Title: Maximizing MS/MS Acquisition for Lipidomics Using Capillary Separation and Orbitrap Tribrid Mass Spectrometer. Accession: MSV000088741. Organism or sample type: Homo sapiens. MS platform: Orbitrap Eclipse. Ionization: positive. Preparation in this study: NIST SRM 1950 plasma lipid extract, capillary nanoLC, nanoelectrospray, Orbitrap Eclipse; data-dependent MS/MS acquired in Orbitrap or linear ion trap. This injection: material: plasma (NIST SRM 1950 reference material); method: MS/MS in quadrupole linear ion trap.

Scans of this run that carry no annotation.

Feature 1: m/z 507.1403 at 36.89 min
{"mz_values": [123.0030,124.0181,195.2060,347.7931,353.7000,375.8381,381.7480,382.2370,412.1770,423.3230,423.8210,448.1270,465.8240,490.0331], "intensity_values": [100,35,9,12,36,16,53,9,39,9,54,15,9,9]}

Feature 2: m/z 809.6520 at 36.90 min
{"mz_values": [86.1070,147.0100,184.0150,185.1111,604.3951,626.6620,750.5671], "intensity_values": [7,6,100,14,3,22,15]}

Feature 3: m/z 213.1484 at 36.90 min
{"mz_values": [55.0140,57.0320,68.9950,97.1100,99.0821,107.1170,109.1470,111.0041,121.0891,127.0600,153.0480,157.0271,167.1131,170.9761], "intensity_values": [64,79,100,29,37,23,35,38,22,40,24,31,22,28]}

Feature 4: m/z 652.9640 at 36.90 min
{"mz_values": [429.6581,444.7740,471.7970,472.3081,499.3540,504.5721,513.8060,514.2001,529.0360,531.9580,551.0031,556.0170,581.1340,587.9490], "intensity_values": [43,24,44,21,31,27,47,47,74,45,24,100,23,21]}

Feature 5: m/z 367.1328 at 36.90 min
{"mz_values": [58.9400,83.1031,88.0560,101.1100,115.0700,131.0711,165.0710,169.1491,197.0050,198.0430,290.3070,311.0921,326.1400,350.0480], "intensity_values": [11,5,6,100,9,5,7,4,45,81,5,6,4,11]}

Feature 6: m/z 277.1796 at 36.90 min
{"mz_values": [56.9890,59.9480,148.9920,158.0511,180.1410,199.1710,202.9040,204.9201,218.0661,221.0300,222.1300,232.1731,235.9870,261.1591], "intensity_values": [80,47,25,25,24,28,32,38,45,36,100,28,51,27]}

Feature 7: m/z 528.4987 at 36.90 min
{"mz_values": [86.0930,103.0550,104.0620,184.1001,511.1510,511.5710], "intensity_values": [5,4,65,100,3,15]}

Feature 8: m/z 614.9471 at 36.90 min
{"mz_values": [353.7860,355.1481,369.7980,381.7980,396.7250,423.8160,438.4711,438.8791,465.8541,480.8481,507.8550,508.2370,523.0010,550.0181], "intensity_values": [54,10,10,100,53,93,11,40,76,23,27,14,30,39]}

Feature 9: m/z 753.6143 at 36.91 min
{"mz_values": [86.1221,184.0110,185.1030,186.0511,570.6230], "intensity_values": [5,100,27,12,5]}

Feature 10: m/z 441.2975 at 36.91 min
{"mz_values": [54.9400,71.0610,81.0291,95.0360,99.0760,102.1140,111.0751,153.0881,159.0080,180.9470,315.2810,352.1430,381.0740,385.1660], "intensity_values": [5,4,5,5,100,4,4,4,14,7,6,40,4,7]}

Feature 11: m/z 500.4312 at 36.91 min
{"mz_values": [74.0611,102.1060,117.1070,185.0230,203.0980,444.3100], "intensity_values": [100,6,3,5,9,7]}

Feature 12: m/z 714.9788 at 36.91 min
{"mz_values": [355.7500,383.8170,398.9560,399.6580,425.8191,440.8670,467.7860,482.7470,509.8951,513.6140,514.0560,541.8800,577.9820,604.9950], "intensity_values": [43,73,29,20,100,35,78,26,87,23,24,23,51,58]}

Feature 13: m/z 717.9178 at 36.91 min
{"mz_values": [184.0521,358.8010,386.7841,427.8500,428.7931,443.8380,470.7880,485.7031,512.9270,516.9100,523.8920,544.9221,580.9771,607.9321], "intensity_values": [46,28,73,30,92,32,85,39,100,29,42,29,59,35]}

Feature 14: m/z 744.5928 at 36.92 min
{"mz_values": [146.9640,184.0830,185.1220,414.7570,456.7680,498.8720,512.8600,513.7990,540.9640,604.5470,621.5770,622.9920], "intensity_values": [5,100,14,4,5,4,3,5,5,5,16,5]}

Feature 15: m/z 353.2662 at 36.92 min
{"mz_values": [56.9630,68.9480,71.0060,82.9631,85.0080,95.0960,96.9871,98.9751,100.0350,107.1210,123.1060,293.1190,334.9730,335.3290], "intensity_values": [15,30,23,26,16,46,20,100,53,15,26,16,18,34]}

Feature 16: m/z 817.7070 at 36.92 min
{"mz_values": [86.0741,184.0080,185.0560,186.0450,634.5981,758.6120], "intensity_values": [8,100,21,6,4,6]}

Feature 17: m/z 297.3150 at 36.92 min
{"mz_values": [54.9370,57.0251,68.9591,71.0721,73.0161,80.9760,91.0050,93.0310,95.1280,97.1340,225.0930,226.0220,227.0000,282.9420], "intensity_values": [35,24,20,18,26,13,25,16,13,16,36,20,100,18]}

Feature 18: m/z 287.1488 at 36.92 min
{"mz_values": [54.9481,56.9430,62.9311,68.9601,95.0220,97.0810,99.0540,111.0410,123.1340,124.9620,160.9710,199.2281,227.0290,268.9850], "intensity_values": [28,22,22,71,19,22,100,57,22,22,23,24,19,33]}

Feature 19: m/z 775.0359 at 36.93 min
{"mz_values": [184.0430,314.3250,315.2520,355.7750,398.6870,425.8770,467.8460,482.8860,509.9290,541.8680,577.9470,590.9581,605.1920,714.9750], "intensity_values": [14,60,100,7,9,15,17,8,25,14,22,9,10,22]}

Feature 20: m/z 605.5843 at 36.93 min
{"mz_values": [71.0360,81.1060,83.0291,95.0931,97.0791,109.0011,135.0800,264.3300,265.2590,272.2411,299.3420,346.3040,570.5850,571.0430], "intensity_values": [6,9,7,12,10,12,5,8,9,6,94,100,78,6]}

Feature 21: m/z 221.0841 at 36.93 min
{"mz_values": [56.9871,72.9940,74.9900,90.9881,93.0561,95.0541,109.0210,121.1070,138.9550,148.9700,163.0780,177.0121,181.0201,208.9490], "intensity_values": [6,26,9,23,12,5,5,6,4,100,5,10,4,10]}

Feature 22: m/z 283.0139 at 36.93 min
{"mz_values": [54.9281,57.0041,83.1000,88.0891,142.0990], "intensity_values": [11,4,3,39,100]}

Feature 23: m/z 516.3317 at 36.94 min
{"mz_values": [88.0331,102.1131,119.0480,133.0300,209.8771,326.9821,327.3761,355.1460,414.9890,448.6650,479.9060], "intensity_values": [5,100,33,4,3,6,10,19,4,3,3]}

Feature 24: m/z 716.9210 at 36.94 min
{"mz_values": [184.0840,385.6711,400.8950,427.7530,442.8270,468.9940,469.9360,484.8030,511.9290,515.7960,543.8790,579.8411,592.6130,606.9250], "intensity_values": [20,63,21,73,26,33,97,39,100,35,28,42,21,29]}

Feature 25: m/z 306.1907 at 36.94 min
{"mz_values": [54.9230,57.0480,71.0651,73.0441,88.0660,99.0870,143.0570,163.1521,165.1490,198.0150,218.1620,260.2661,264.0861,288.3230], "intensity_values": [9,16,7,16,21,100,9,8,6,7,7,10,11,9]}

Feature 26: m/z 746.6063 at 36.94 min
{"mz_values": [86.0870,146.9141,184.1060,185.0230,286.1940,287.3240,623.4250], "intensity_values": [3,3,100,21,5,9,8]}

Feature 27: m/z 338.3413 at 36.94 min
{"mz_values": [56.9421,68.9360,83.0390,100.0981,111.1300,165.0210,182.1830,210.1590,213.1861,227.2301,249.1600,267.2031,305.3630,323.2000], "intensity_values": [100,38,45,74,37,39,37,78,29,36,55,40,27,28]}

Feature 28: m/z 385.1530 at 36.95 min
{"mz_values": [73.0230,91.1050,148.9711,166.9491,221.0620,223.0770,224.9521,226.0480,227.0441,239.1220,241.1440,297.0251,301.0380,358.9610], "intensity_values": [16,25,25,25,18,40,79,25,100,20,43,22,31,28]}

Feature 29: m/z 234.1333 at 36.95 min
{"mz_values": [54.9001,56.9640,71.0330,83.0010,89.0790,100.9751,110.9670,128.9910,155.0280,173.0290,178.2110,199.0380,216.8180,217.1850], "intensity_values": [17,7,11,18,9,11,50,8,74,99,9,24,11,100]}

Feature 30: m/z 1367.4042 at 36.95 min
{"mz_values": [149.0430,166.9210,224.7650,225.1960,281.0531,284.9940,299.1100,299.9460,355.1841,355.8320,358.9041,359.2711,371.1390,647.0491], "intensity_values": [11,13,12,16,13,57,29,18,100,23,100,15,17,11]}

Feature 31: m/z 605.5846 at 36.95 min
{"mz_values": [81.1011,81.8920,85.1030,95.0500,97.0810,109.1360,135.1750,148.9981,299.2320,299.9901,346.2560,347.3290,526.3170,571.6031], "intensity_values": [19,11,10,8,9,13,8,9,77,41,66,92,10,100]}

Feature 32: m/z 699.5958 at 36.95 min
{"mz_values": [72.9800,97.0520,104.9340,149.0590,166.8891,221.0880,222.1450,224.9250,226.0860,239.0740,240.1980,299.0530,300.0830,369.9501], "intensity_values": [24,20,70,31,29,48,39,64,24,100,32,38,27,27]}

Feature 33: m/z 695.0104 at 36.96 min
{"mz_values": [149.0650,167.0530,221.0380,224.9100,227.1241,239.0251,280.9980,295.1650,299.0310,313.0600,369.1060,429.8871,555.9380,634.0690], "intensity_values": [30,45,88,93,22,100,26,72,80,15,83,14,19,15]}

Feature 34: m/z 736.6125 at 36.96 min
{"mz_values": [184.0600,185.0771,186.0060,196.9750,212.9580,228.9130,449.1470,449.4880,465.2750,495.2090,551.3541,607.3480,658.9380,701.5850], "intensity_values": [100,22,11,10,12,49,22,11,17,19,24,17,13,11]}

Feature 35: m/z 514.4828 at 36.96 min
{"mz_values": [71.0280,88.0480,100.1111,356.6660,358.9050,385.0570,399.4601,399.8650,426.2261,426.7430,458.0470,458.9090,461.2550,497.1870], "intensity_values": [7,100,10,49,6,36,6,9,10,22,8,7,7,7]}

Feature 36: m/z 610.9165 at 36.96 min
{"mz_values": [221.0660,222.1880,239.0560,285.0720,285.9740,298.9641,299.9911,355.0910,356.0900,356.8521,384.7250,415.9301,426.8571,510.8620], "intensity_values": [16,11,10,14,15,19,14,65,100,11,10,10,15,16]}

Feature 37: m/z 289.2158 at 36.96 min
{"mz_values": [71.0590,84.9150,95.1051,97.0361,99.0060,109.0920,121.0900,137.0491,159.0390,162.9471,215.2321,229.0531,243.1481,247.0540], "intensity_values": [16,18,44,16,100,25,39,21,16,26,29,61,17,21]}

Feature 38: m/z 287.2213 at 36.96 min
{"mz_values": [55.0271,68.9490,99.0570,105.0380,109.1090,111.0380,117.0291,123.0881,124.9260,134.9120,149.1231,163.0670,177.0501,269.1270], "intensity_values": [37,49,100,16,16,37,16,16,17,15,21,17,16,36]}

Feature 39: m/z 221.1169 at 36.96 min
{"mz_values": [57.0010,73.0220,74.0431,87.0101,88.0030,91.0780,92.0590,95.0110,137.9590,162.0141,166.0580,175.9890,180.0311,204.0901], "intensity_values": [7,100,67,8,5,92,51,6,8,5,6,6,20,5]}

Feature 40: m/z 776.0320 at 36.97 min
{"mz_values": [384.6941,399.7800,426.8030,441.9001,468.8550,483.7730,510.9540,514.8311,542.9821,552.9410,578.9810,592.0261,606.0820,716.0480], "intensity_values": [43,17,54,24,45,27,100,60,47,22,50,17,49,53]}

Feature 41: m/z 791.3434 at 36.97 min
{"mz_values": [86.0910,184.0020,264.1970,314.2981,315.3340,612.5630,651.4271,733.5120,775.2830], "intensity_values": [6,100,3,21,27,3,5,5,9]}

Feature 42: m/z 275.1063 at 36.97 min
{"mz_values": [57.0120,81.0371,85.0430,95.1050,105.0690,107.0160,111.0390,121.0021,123.0760,149.0880,177.0700,187.0110,197.0350,257.1320], "intensity_values": [12,8,9,19,100,13,16,8,25,15,8,9,53,27]}

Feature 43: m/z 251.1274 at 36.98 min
{"mz_values": [56.9590,58.9121,95.1320,99.0350,104.9750,119.8860,121.0870,123.0530,135.0640,148.9491,153.0280,175.0000,205.0200,233.0350], "intensity_values": [11,100,16,18,6,5,4,5,4,23,8,4,4,15]}

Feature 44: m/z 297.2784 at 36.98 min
{"mz_values": [54.9791,56.9160,69.0180,71.0870,73.0300,81.0110,83.0390,91.1011,93.0151,110.9850,225.0741,227.0871,229.0800,283.0080], "intensity_values": [16,28,16,11,28,21,13,25,11,12,35,100,16,19]}

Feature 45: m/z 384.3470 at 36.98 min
{"mz_values": [56.9481,58.9341,81.1150,85.0150,95.0880,109.1370,123.1280,202.1000,321.2340,327.1050,328.0981,338.3871,356.7040,384.3520], "intensity_values": [7,11,5,4,5,4,6,5,6,4,13,10,100,33]}

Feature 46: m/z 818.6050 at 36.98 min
{"mz_values": [184.1440,185.2360,635.6000,759.6270], "intensity_values": [100,6,13,15]}

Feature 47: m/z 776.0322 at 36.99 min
{"mz_values": [385.7300,399.7310,427.7701,469.8560,484.6951,511.8850,542.9510,543.8820,553.8101,575.6370,580.0190,606.8541,717.0311,760.2371], "intensity_values": [60,22,63,47,27,100,24,62,33,30,42,33,79,22]}

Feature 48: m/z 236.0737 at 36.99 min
{"mz_values": [55.8920,56.9631,58.0031,58.9630,95.0060,102.0720,104.1050,105.1000,133.1710,135.0351,140.9940,179.0791,180.1001,219.0370], "intensity_values": [11,33,8,5,42,9,16,11,5,4,53,8,27,100]}

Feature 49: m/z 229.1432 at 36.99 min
{"mz_values": [54.9801,57.0270,68.9930,88.0191,95.0570,100.0770,105.0070,107.9820,109.1111,114.1370,115.1220,123.0600,151.0210,211.0571], "intensity_values": [12,7,21,9,7,100,5,12,6,14,8,4,12,5]}

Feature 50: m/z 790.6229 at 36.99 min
{"mz_values": [86.0690,124.9620,184.0461,185.0880,186.0810,491.4580,493.3710,519.4080,547.5310,601.5330,607.4681,731.5530], "intensity_values": [6,3,100,27,11,9,8,10,5,4,4,5]}

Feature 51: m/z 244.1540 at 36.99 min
{"mz_values": [73.0560,82.9680,99.0801,111.8711,129.9700,159.9630,161.1801,162.1530,163.2140,180.0440,188.0241,216.1510,226.0910,227.2580], "intensity_values": [29,100,7,11,9,21,7,8,7,7,11,17,13,8]}

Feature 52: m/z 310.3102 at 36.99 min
{"mz_values": [55.0210,57.0120,59.0410,59.9700,68.9510,81.0600,83.0640,95.0280,101.1371,109.0410,111.0670,123.0680,265.0960,293.2440], "intensity_values": [14,45,62,23,32,17,21,19,100,14,25,17,21,18]}

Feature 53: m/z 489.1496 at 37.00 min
{"mz_values": [72.9920,95.1191,104.9411,119.0690,123.0280,255.0590,377.1060,392.8300,393.2180,401.1670,411.0940,412.4150,419.0320,433.2280], "intensity_values": [26,13,93,19,92,12,45,12,28,14,100,15,45,14]}

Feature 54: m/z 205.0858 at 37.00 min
{"mz_values": [57.0570,87.0660,107.0591,114.8871,122.0151,136.1541,148.9670,149.9901,161.1370,163.0630,164.1360,177.9390,188.2300,191.1180], "intensity_values": [58,27,24,32,55,35,93,96,37,27,36,100,26,61]}

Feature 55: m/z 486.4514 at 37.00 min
{"mz_values": [60.0300,88.1020,123.0910,175.1741,202.0701,203.7711,356.8230,358.1691,358.7601,359.1510,373.9390,374.8300,402.7780,468.4690], "intensity_values": [100,24,26,24,16,17,12,13,26,30,12,21,27,12]}

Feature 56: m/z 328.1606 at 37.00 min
{"mz_values": [56.9270,62.0220,68.9630,72.9591,85.0200,91.1110,98.9240,152.9380,154.0310,221.1190,225.0350,232.9471,234.1500,239.0760], "intensity_values": [11,4,4,10,4,7,16,4,6,73,31,5,5,100]}

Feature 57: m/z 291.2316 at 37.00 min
{"mz_values": [56.9160,80.9910,83.0750,89.0221,94.9740,105.0120,109.0830,121.0500,123.0020,197.0130,212.9491,227.1201,255.2520,273.0500], "intensity_values": [52,16,10,12,15,29,22,100,29,39,26,13,15,24]}

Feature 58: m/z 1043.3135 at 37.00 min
{"mz_values": [384.7650,398.6581,399.6720,426.9011,441.6861,442.9570,468.8141,510.7821,511.2320,525.9060,552.2090,553.0260,584.9700,698.8550], "intensity_values": [38,14,36,47,25,19,49,28,27,40,15,100,20,15]}

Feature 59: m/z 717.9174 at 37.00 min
{"mz_values": [184.1300,386.6651,387.6600,427.7200,468.7521,496.8740,510.8040,513.9840,524.8821,539.8190,566.9681,581.8651,609.0480,658.8490], "intensity_values": [100,12,21,21,12,11,12,22,14,12,12,20,12,13]}

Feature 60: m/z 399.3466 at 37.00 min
{"mz_values": [56.9120,88.0500,102.1290,111.0730,164.8681,199.0280,221.1560,249.2120,266.9331,267.2600,277.0861,295.2190,358.6510,372.8351], "intensity_values": [57,66,31,34,30,29,26,100,33,47,87,42,54,44]}

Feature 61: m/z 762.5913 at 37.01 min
{"mz_values": [184.0950,185.1171,186.0271,762.5860], "intensity_values": [100,26,10,10]}

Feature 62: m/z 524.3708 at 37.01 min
{"mz_values": [104.0731,184.0060,341.3200,506.3860,524.3660], "intensity_values": [72,100,3,16,53]}

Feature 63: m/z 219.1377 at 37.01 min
{"mz_values": [44.9241,54.9760,55.9131,84.0130,100.0500,101.0830,101.9771,111.0240,112.0220,123.0581,129.9980,154.9120,156.0591,174.0410], "intensity_values": [27,18,8,19,100,23,11,27,43,9,10,15,56,29]}

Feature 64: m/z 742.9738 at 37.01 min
{"mz_values": [184.0451,398.8960,411.7370,426.8540,452.9550,453.7540,468.8451,495.8860,509.7880,510.9460,525.0940,537.9531,577.8441,619.8990], "intensity_values": [89,13,29,20,19,67,26,27,13,61,15,100,28,97]}

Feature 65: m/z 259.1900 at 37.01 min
{"mz_values": [54.9860,57.0590,99.0031,101.0610,107.0760,111.0451,121.1020,123.1060,129.0561,147.0060,148.9300,158.9750,175.0891,217.0241], "intensity_values": [24,35,39,26,24,45,24,100,32,28,39,20,40,39]}

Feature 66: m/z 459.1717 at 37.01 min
{"mz_values": [91.0440,149.0210,159.0081,167.0430,168.0560,221.1320,222.0931,225.0520,226.0181,239.1010,240.0690,299.0930,300.1220,383.3441], "intensity_values": [36,69,78,61,39,53,50,75,64,100,70,46,67,81]}

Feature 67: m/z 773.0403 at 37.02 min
{"mz_values": [148.9831,184.0980,221.1380,222.1440,225.0360,239.0580,240.0641,295.1490,296.0681,299.0870,300.1070,507.9181,603.0731,712.9510], "intensity_values": [13,100,36,18,31,42,21,24,17,27,17,18,13,17]}

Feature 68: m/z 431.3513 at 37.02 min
{"mz_values": [56.9890,72.9110,91.0800,111.0971,148.9281,151.0571,165.1060,166.9910,179.0591,207.0251,342.9401,359.0160,360.2891,360.9890], "intensity_values": [14,25,19,16,15,21,23,100,14,21,15,27,18,80]}

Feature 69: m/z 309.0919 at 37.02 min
{"mz_values": [54.9250,56.9301,59.0140,70.9510,81.0510,83.1070,95.0401,116.9950,123.0070,151.0181,197.0550,212.9411,263.1121,273.1730], "intensity_values": [4,21,100,4,5,5,9,7,38,4,5,5,4,5]}

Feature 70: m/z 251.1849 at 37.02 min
{"mz_values": [56.9020,59.0541,59.9601,100.9490,135.0051,150.0660,154.0900,192.0260,196.0780,210.0571,223.9780,234.1360,234.9350,235.2571], "intensity_values": [33,91,56,32,28,29,16,18,55,14,34,100,42,31]}

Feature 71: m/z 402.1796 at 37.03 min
{"mz_values": [73.0040,99.0250,100.1070,148.9150,167.0000,221.0900,222.0461,225.0160,226.0560,239.1200,240.0621,294.9861,296.0431,300.1070], "intensity_values": [24,87,34,27,25,39,44,75,100,34,60,23,94,34]}

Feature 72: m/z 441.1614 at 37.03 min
{"mz_values": [56.9250,69.0020,95.0610,97.0570,99.0190,111.0820,153.0300,159.0990,352.0020,357.0291,370.8500,381.3370,385.3190], "intensity_values": [3,3,4,4,100,3,3,9,28,5,8,8,5]}

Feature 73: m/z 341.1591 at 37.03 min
{"mz_values": [54.9640,56.9560,71.0060,73.0161,81.0770,85.0620,91.0350,95.0300,99.1230,109.1150,111.1230,159.0480,299.0630,325.0201], "intensity_values": [21,19,10,95,13,7,98,7,100,6,5,6,9,36]}

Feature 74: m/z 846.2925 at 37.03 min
{"mz_values": [86.0500,148.9950,167.1250,184.0270,221.0900,225.0500,239.0570,285.0340,286.0730,295.1181,299.0430,369.0630,661.9221,663.5220], "intensity_values": [12,28,10,44,49,62,100,10,27,41,53,24,10,14]}

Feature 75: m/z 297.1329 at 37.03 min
{"mz_values": [54.9591,56.9851,68.9780,73.0461,81.0910,83.0741,90.9830,97.1081,225.1140,226.0620,227.0240,228.9881,281.0690,282.9561], "intensity_values": [20,23,11,24,14,12,19,12,28,16,100,17,14,15]}

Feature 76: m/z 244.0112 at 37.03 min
{"mz_values": [55.0010,72.9700,83.0270,85.1150,111.8490,114.0160,127.0460,130.0450,160.0110,187.9540,197.8170,213.9651,215.9980,226.1030], "intensity_values": [86,28,100,5,4,4,4,3,18,5,3,4,12,8]}

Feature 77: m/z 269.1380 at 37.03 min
{"mz_values": [54.9010,57.0060,69.0151,81.0691,83.1030,88.0600,96.9610,97.9561,99.0640,100.0320,143.0131,158.0360,199.9431,228.0120], "intensity_values": [35,27,9,10,9,8,12,7,100,55,8,19,8,12]}

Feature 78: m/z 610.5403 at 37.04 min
{"mz_values": [109.0720,220.9200,311.2420,313.2470,339.2530,354.9261,357.0590,380.6550,380.9840,422.7151,512.9891,577.4221,577.7671,594.8491], "intensity_values": [10,10,27,100,89,10,22,10,9,19,10,50,31,9]}

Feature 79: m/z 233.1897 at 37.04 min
{"mz_values": [57.0031,105.0220,121.1581,131.1260,135.0530,145.0480,162.9241,176.9720,178.0340,187.0570,190.9920,205.0741,215.0710,217.0940], "intensity_values": [100,25,42,20,26,18,28,68,23,18,31,34,46,27]}

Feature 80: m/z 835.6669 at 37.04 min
{"mz_values": [184.1040,185.0920,652.6531,653.2030,776.6191], "intensity_values": [100,15,52,3,27]}

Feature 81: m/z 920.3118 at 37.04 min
{"mz_values": [221.2110,224.9061,225.2570,239.0880,295.3630,299.1261,312.9020,354.9510,369.2551,575.5311,652.6091,723.6620,776.5860,835.6500], "intensity_values": [27,32,28,100,26,65,21,22,34,20,34,28,27,43]}

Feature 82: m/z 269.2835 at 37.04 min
{"mz_values": [54.9161,56.9530,69.0530,71.0921,81.0071,83.1031,85.0310,95.0700,97.0620,99.0230,109.1230,195.1651,213.1220,251.0831], "intensity_values": [32,9,7,4,5,8,3,5,4,100,4,5,5,3]}

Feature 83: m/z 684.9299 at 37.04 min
{"mz_values": [73.0140,221.1311,238.9950,298.9590,354.9910,356.1330,359.0380,360.0771,411.3080,428.9911,430.0911,518.9620,552.9980,620.9140], "intensity_values": [38,27,32,31,40,38,85,100,32,41,72,30,41,35]}

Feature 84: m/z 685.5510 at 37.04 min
{"mz_values": [91.0971,149.0651,184.0631,225.1760,240.0301,272.1520,354.9671,356.0480,359.0300,360.0221,429.0301,430.1421,570.5911,571.1660], "intensity_values": [7,10,7,8,7,8,17,19,29,25,9,12,100,7]}

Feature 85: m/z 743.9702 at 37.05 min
{"mz_values": [183.9400,384.6991,399.8220,412.7680,427.7600,441.8130,454.8710,469.6690,496.9270,511.8300,525.8120,538.9350,578.7690,620.9460], "intensity_values": [27,27,19,43,26,13,55,48,59,81,16,100,14,94]}

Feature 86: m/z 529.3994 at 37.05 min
{"mz_values": [86.0240,103.1100,104.0980,184.0941,511.3760], "intensity_values": [5,8,73,100,17]}

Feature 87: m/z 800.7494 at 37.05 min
{"mz_values": [86.0370,184.0730,185.0721,502.6000,577.4920], "intensity_values": [4,100,11,9,5]}

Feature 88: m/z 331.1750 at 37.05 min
{"mz_values": [56.9861,71.0190,81.0950,91.0311,95.1101,98.9680,107.8721,109.1480,123.0931,149.0400,176.9561,228.9281,271.0840,289.0030], "intensity_values": [20,12,9,17,12,100,18,8,9,13,7,15,14,13]}

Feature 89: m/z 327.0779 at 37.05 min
{"mz_values": [57.0220,71.0630,73.0070,96.9950,98.9640,123.0081,221.1150,225.0000,233.1521,234.0751,239.0231,252.0790,268.1230,295.0620], "intensity_values": [11,5,9,8,21,5,81,17,8,7,100,5,5,6]}

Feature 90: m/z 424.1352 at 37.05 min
{"mz_values": [56.9090,71.0040,89.0060,99.0270,184.0140,300.9011,346.1611,352.0640,353.1040,353.7720,354.6820,355.9211,381.7320,406.2830], "intensity_values": [5,5,4,100,4,4,4,16,5,55,8,4,10,4]}

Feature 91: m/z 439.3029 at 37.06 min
{"mz_values": [56.9990,95.0640,327.0951,379.1070,383.1201], "intensity_values": [12,5,79,9,100]}
